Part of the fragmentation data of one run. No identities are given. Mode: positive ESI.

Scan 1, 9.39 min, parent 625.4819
strong (>30%): 227.199 228.205
medium (5-30%): 117.094 229.207 243.175 297.090 313.196 337.096 357.183 411.363 427.270 481.872 577.345 622.516

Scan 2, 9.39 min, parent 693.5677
strong (>30%): 309.283 311.297
medium (5-30%): 115.111 227.200 232.200 233.172 284.817 292.849 299.216 321.276 677.660 685.517 690.026 691.518

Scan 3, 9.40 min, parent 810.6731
strong (>30%): 115.109 117.091 173.154 175.134 227.201 233.174 241.216 269.720 272.197 289.243 298.744 328.259 414.824 804.097

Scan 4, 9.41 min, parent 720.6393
strong (>30%): 227.202 283.263 284.268
medium (5-30%): 157.120 195.154 228.202 240.729 255.232 257.270 270.713 378.291 646.779 703.562 717.637

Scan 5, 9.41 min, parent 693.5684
strong (>30%): 115.111 116.117 117.090 173.153 227.199 231.189 253.221 269.870 309.279 685.013 685.520 686.025 690.566 691.997

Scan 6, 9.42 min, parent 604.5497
strong (>30%): 139.909 184.886 227.197 309.278 365.133 369.787 560.478
medium (5-30%): 228.201 229.220 235.181 255.242 327.205 413.299 452.766

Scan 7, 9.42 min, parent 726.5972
strong (>30%): 107.964 144.076 173.154 216.134 229.138 229.219 241.218 267.166 283.263 328.198 431.815 494.567 590.876 721.511

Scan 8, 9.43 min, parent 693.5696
strong (>30%): 115.112 117.092 173.153 175.135 227.201 233.175 309.280 685.015 685.517 686.020
medium (5-30%): 231.197 232.203 311.287 686.818

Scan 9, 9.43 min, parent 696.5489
strong (>30%): 693.531 694.034 694.534
medium (5-30%): 115.111 117.091 173.152 685.021 685.523 687.496 695.032
weak (<5%): 233.175 689.013 692.625 693.422

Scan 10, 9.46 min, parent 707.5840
strong (>30%): 227.201 365.137 703.996 704.496
medium (5-30%): 173.155 281.252 283.262 309.280 366.138 533.386 701.163 704.990 705.496 705.997

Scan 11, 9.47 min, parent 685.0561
strong (>30%): 115.112 173.153 175.130 231.196 233.173 269.722 327.760
medium (5-30%): 117.090 241.199 301.216 336.760 349.291 405.324 520.884

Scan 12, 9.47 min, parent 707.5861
strong (>30%): 227.201 309.275 310.283 365.138 704.002 704.502 704.990 705.499 705.615
medium (5-30%): 231.204 255.238 321.276 366.139 706.003

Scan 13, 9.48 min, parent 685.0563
strong (>30%): 115.112 173.153 231.195 269.720 289.237 356.781
medium (5-30%): 117.092 175.134 233.173 270.225 291.219 298.740 327.763 683.507

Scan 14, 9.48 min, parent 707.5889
strong (>30%): 115.114 117.091 227.200 309.277 365.135 704.000 704.497 704.994
medium (5-30%): 173.155 295.263 467.281 495.263 704.598 705.607

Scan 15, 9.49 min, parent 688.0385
strong (>30%): 173.154 685.021 685.521 686.020
medium (5-30%): 115.110 117.090 175.131 231.195 233.176 269.718 289.239 299.244 327.759 686.513

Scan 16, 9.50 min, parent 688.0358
strong (>30%): 173.153 231.194 298.740 685.017 685.518 686.024 686.516
medium (5-30%): 115.111 117.091 174.156 175.133 289.240 301.214 328.260

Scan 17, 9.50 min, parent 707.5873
strong (>30%): 117.090 173.156 227.199 365.135 703.992 704.496 704.997 705.499
medium (5-30%): 115.111 233.169 366.141 699.030 699.551 705.986

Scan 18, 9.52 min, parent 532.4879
strong (>30%): 227.200
medium (5-30%): 139.045 141.116 180.108 183.216 191.082 202.861 226.947 228.204 228.239 229.204 243.948 335.146 365.132

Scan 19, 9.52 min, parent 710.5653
strong (>30%): 707.547 708.047 708.553
medium (5-30%): 115.111 117.091 227.200 365.138 366.143 685.013 699.549 706.474 706.970 707.480 709.049

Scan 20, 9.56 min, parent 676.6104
strong (>30%): 227.200 283.262 337.105
medium (5-30%): 115.110 117.091 173.153 175.132 228.204 231.197 233.174 241.213 284.267 365.139 399.285

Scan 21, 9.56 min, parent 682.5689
strong (>30%): 115.110 173.154 175.134 185.132 214.150 227.205 231.195 233.175 241.212 270.226 289.236 337.104 347.284 540.421

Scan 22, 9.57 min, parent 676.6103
strong (>30%): 173.151 227.200 283.263 284.265 337.103 365.136
medium (5-30%): 117.091 174.144 175.134 229.207 233.175 241.221 255.233 659.533

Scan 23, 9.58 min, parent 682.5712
strong (>30%): 115.112 117.093 173.151 231.195 233.170 298.742 307.254 365.135 679.518
medium (5-30%): 337.111 365.289 383.141 405.319 407.296

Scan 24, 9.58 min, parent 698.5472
strong (>30%): 214.156 696.009 696.510 697.011
medium (5-30%): 115.112 173.154 185.135 231.195 243.175 272.198 272.699 289.237 301.218 330.241

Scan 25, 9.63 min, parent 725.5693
strong (>30%): 722.551 723.053 723.552
medium (5-30%): 115.112 117.090 231.199 241.195 269.723 714.037 714.542 724.056
weak (<5%): 407.306 722.318 722.679

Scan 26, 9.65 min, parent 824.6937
strong (>30%): 227.200 255.232
medium (5-30%): 160.144 167.984 199.174 212.209 227.128 228.204 256.233 400.772 412.284 447.328 822.095
weak (<5%): 184.888

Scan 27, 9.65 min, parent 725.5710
strong (>30%): 722.551 723.053 723.553
medium (5-30%): 115.111 117.093 173.152 714.044 714.538 724.057
weak (<5%): 174.153 231.196 233.176 299.242 715.042

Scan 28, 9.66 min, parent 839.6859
strong (>30%): 117.090 173.152 174.154 231.198 234.185 250.197 269.879 270.219 359.760 672.829 704.367 727.512 758.629 837.644

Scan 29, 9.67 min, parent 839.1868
strong (>30%): 101.059 115.110 116.881 117.089 173.152 227.206 231.193 233.169 276.917 291.852 339.161 387.302 834.378 836.982

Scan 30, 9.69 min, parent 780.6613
strong (>30%): 227.198 255.230
medium (5-30%): 109.103 117.092 226.946 228.207 256.236 257.233 269.253 423.800 607.739 696.726 776.746 778.643

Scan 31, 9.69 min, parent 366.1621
strong (>30%): 179.095 192.941 243.104 248.179 252.871 285.253 324.333

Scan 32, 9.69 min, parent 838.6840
strong (>30%): 108.086 115.110 117.092 127.081 133.083 137.104 173.155 176.128 227.203 231.193 291.231 683.465 748.755 836.048

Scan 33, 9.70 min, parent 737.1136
strong (>30%): 122.031 133.085 173.159 219.022 228.220 261.107 284.273 291.219 297.288 733.009 733.735 734.016 734.518 735.494

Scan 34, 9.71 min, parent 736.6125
strong (>30%): 173.153 255.233 269.245 270.247 283.262 728.049 733.031 733.524 734.012 734.516
medium (5-30%): 97.103 227.201 228.205 732.539

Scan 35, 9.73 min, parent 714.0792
strong (>30%): 115.110 173.154 231.195 233.176 298.743
medium (5-30%): 117.090 175.131 243.173 269.719 327.762 356.781 562.404 710.512 711.493

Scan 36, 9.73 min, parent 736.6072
strong (>30%): 255.231 283.260 728.057 733.522 734.012 735.018
medium (5-30%): 117.097 151.156 228.206 269.250 365.130 376.845 733.016 734.515

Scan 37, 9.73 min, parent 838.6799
strong (>30%): 115.112 173.152 231.195 728.008 830.135 830.609 835.649
medium (5-30%): 117.088 174.158 318.868 390.365 498.421 727.511 836.284

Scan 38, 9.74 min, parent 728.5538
strong (>30%): 725.032 725.533 726.035
medium (5-30%): 173.152 726.536 727.036
weak (<5%): 115.113 369.263

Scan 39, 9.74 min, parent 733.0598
strong (>30%): 227.201 255.230 283.262 729.022 729.518 730.540
medium (5-30%): 115.110 269.251 289.236 297.868 317.007 715.035 727.524 730.028

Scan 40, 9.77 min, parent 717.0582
strong (>30%): 173.154 231.195 233.174 269.716 714.041 714.539
medium (5-30%): 115.112 117.091 174.155 241.201 270.218 289.233 429.277 715.037

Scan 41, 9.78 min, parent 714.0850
strong (>30%): 115.111 173.154 231.195 269.716 298.738
medium (5-30%): 117.090 175.130 233.176 289.240 330.234 347.277 369.259 443.837 694.660

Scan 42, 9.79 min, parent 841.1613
strong (>30%): 838.638 839.133 839.642
medium (5-30%): 108.084 117.091 173.153 186.120 231.193 233.173 429.286 454.764 483.369 837.949 839.229

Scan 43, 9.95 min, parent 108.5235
strong (>30%): 89.506 98.512
medium (5-30%): 88.507 90.009 90.506 97.515 99.012 99.512
weak (<5%): 89.594 95.952 105.518

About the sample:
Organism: Homo sapiens
MS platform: maXis
Preparation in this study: Skin swab extracts analysed by LC-MS/MS on a Bruker maXis qTOF; reference samples (standards, microbial cultures) run in the same way.
Material: skin swab
Data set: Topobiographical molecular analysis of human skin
